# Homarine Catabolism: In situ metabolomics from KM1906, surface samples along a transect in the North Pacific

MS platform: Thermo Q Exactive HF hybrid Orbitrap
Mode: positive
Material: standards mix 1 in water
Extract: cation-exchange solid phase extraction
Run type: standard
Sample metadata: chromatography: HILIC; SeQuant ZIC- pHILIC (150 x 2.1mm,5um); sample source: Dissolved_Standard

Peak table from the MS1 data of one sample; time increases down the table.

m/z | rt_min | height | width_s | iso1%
273.080 | 9.55 | 2.4e4 | 10 | -
106.075 | 9.55 | 2.4e4 | 15 | -
276.895 | 9.55 | 2.0e4 | 12 | -
413.052 | 9.55 | 2.0e4 | 6 | -
209.013 | 9.55 | 1.7e4 | 6 | -
478.866 | 9.56 | 3.5e4 | 15 | -
96.033 | 9.56 | 2.5e4 | 14 | -
148.112 | 9.56 | 2.4e4 | 11 | -
116.053 | 9.56 | 2.2e4 | 17 | -
260.151 | 9.58 | 5.2e4 | 39 | -
401.888 | 9.58 | 3.2e4 | 19 | -
87.056 | 9.58 | 2.7e4 | 24 | -
66.035 | 9.58 | 1.8e4 | 17 | -
121.051 | 9.58 | 1.7e4 | 5 | -
143.082 | 9.59 | 9.5e4 | 17 | -
97.040 | 9.59 | 7.8e4 | 15 | -
96.056 | 9.59 | 6.6e4 | 8 | -
140.959 | 9.59 | 6.2e4 | 29 | -
69.045 | 9.59 | 5.1e4 | 23 | -
123.056 | 9.59 | 4.9e4 | 23 | -
85.052 | 9.59 | 4.6e4 | 14 | -
219.048 | 9.59 | 3.8e4 | 29 | -
84.056 | 9.59 | 3.1e4 | 10 | -
112.095 | 9.59 | 2.8e4 | 12 | -
159.022 | 9.59 | 2.7e4 | 8 | -
369.135 | 9.59 | 2.5e4 | 14 | -
126.053 | 9.59 | 2.5e4 | 17 | -
91.051 | 9.59 | 2.5e4 | 5 | -
288.290 | 9.59 | 2.2e4 | 15 | -
99.056 | 9.61 | 9.7e4 | 179 | -
120.056 | 9.61 | 5.9e4 | 5 | -
107.061 | 9.61 | 3.5e4 | 9 | -
70.041 | 9.61 | 3.3e4 | 7 | -
226.053 | 9.61 | 3.1e4 | 16 | -
106.066 | 9.61 | 2.9e4 | 9 | -
214.984 | 9.61 | 2.3e4 | 11 | -
73.040 | 9.61 | 1.9e4 | 11 | -
122.072 | 9.61 | 1.9e4 | 6 | -
88.022 | 9.61 | 1.8e4 | 8 | -
396.916 | 9.62 | 5.5e4 | 82 | -
148.035 | 9.62 | 3.1e4 | 19 | -
178.123 | 9.62 | 2.9e4 | 21 | -
234.134 | 9.62 | 2.5e4 | 21 | -
187.126 | 9.62 | 2.3e4 | 15 | -
467.119 | 9.62 | 2.2e4 | 10 | -
251.223 | 9.62 | 2.0e4 | 10 | -
343.154 | 9.62 | 2.0e4 | 7 | -
105.068 | 9.62 | 1.8e4 | 9 | -
99.092 | 9.62 | 1.8e4 | 12 | -
107.086 | 9.62 | 1.7e4 | 6 | -
199.054 | 9.64 | 2.9e4 | 9 | -
137.057 | 9.64 | 2.9e4 | 6 | -
138.066 | 9.64 | 2.1e4 | 12 | -
97.085 | 9.64 | 1.7e4 | 7 | -
135.067 | 9.64 | 1.7e4 | 7 | -
335.979 | 9.66 | 4.4e4 | 33 | -
183.161 | 9.66 | 4.1e4 | 37 | -
356.881 | 9.66 | 4.1e4 | 15 | -
234.918 | 9.66 | 3.7e4 | 14 | -
226.107 | 9.66 | 3.0e4 | 31 | -
203.956 | 9.66 | 3.0e4 | 11 | -
202.922 | 9.66 | 2.9e4 | 15 | -
265.112 | 9.66 | 2.4e4 | 9 | -
300.885 | 9.67 | 4.4e4 | 15 | -
105.045 | 9.67 | 4.0e4 | 25 | -
111.056 | 9.67 | 3.9e4 | 14 | -
162.929 | 9.67 | 3.4e4 | 18 | -
382.130 | 9.67 | 3.3e4 | 15 | -
382.877 | 9.67 | 2.8e4 | 17 | -
213.160 | 9.67 | 2.5e4 | 5 | -
76.076 | 9.67 | 2.0e4 | 12 | -
355.935 | 9.67 | 1.8e4 | 7 | -
168.946 | 9.69 | 4.3e4 | 15 | -
322.910 | 9.69 | 2.3e4 | 10 | -
90.056 | 9.69 | 1.9e4 | 9 | -
159.031 | 9.70 | 3.8e4 | 14 | -
410.980 | 9.70 | 2.7e4 | 9 | -
127.087 | 9.70 | 2.6e4 | 15 | -
586.092 | 9.70 | 2.1e4 | 6 | -
355.017 | 9.72 | 4.4e4 | 8 | -
274.090 | 9.72 | 3.4e4 | 15 | -
101.060 | 9.72 | 2.5e4 | 15 | -
186.186 | 9.72 | 2.5e4 | 12 | -
157.029 | 9.72 | 2.2e4 | 6 | -
163.075 | 9.73 | 4.9e4 | 45 | -
298.097 | 9.73 | 4.8e4 | 14 | -
156.991 | 9.73 | 3.9e4 | 33 | -
78.956 | 9.73 | 3.9e4 | 13 | -
96.958 | 9.73 | 3.7e4 | 10 | -
133.134 | 9.73 | 3.4e4 | 31 | -
199.169 | 9.73 | 2.3e4 | 15 | -
387.035 | 9.75 | 6.0e4 | 9 | -
661.072 | 9.75 | 5.3e4 | 9 | -
564.110 | 9.75 | 4.9e4 | 14 | -
639.091 | 9.75 | 4.8e4 | 10 | -
172.153 | 9.75 | 4.6e4 | 13 | -
193.002 | 9.75 | 3.9e4 | 16 | -
683.054 | 9.75 | 3.7e4 | 7 | -
388.032 | 9.75 | 3.1e4 | 13 | -
240.919 | 9.75 | 3.1e4 | 12 | -
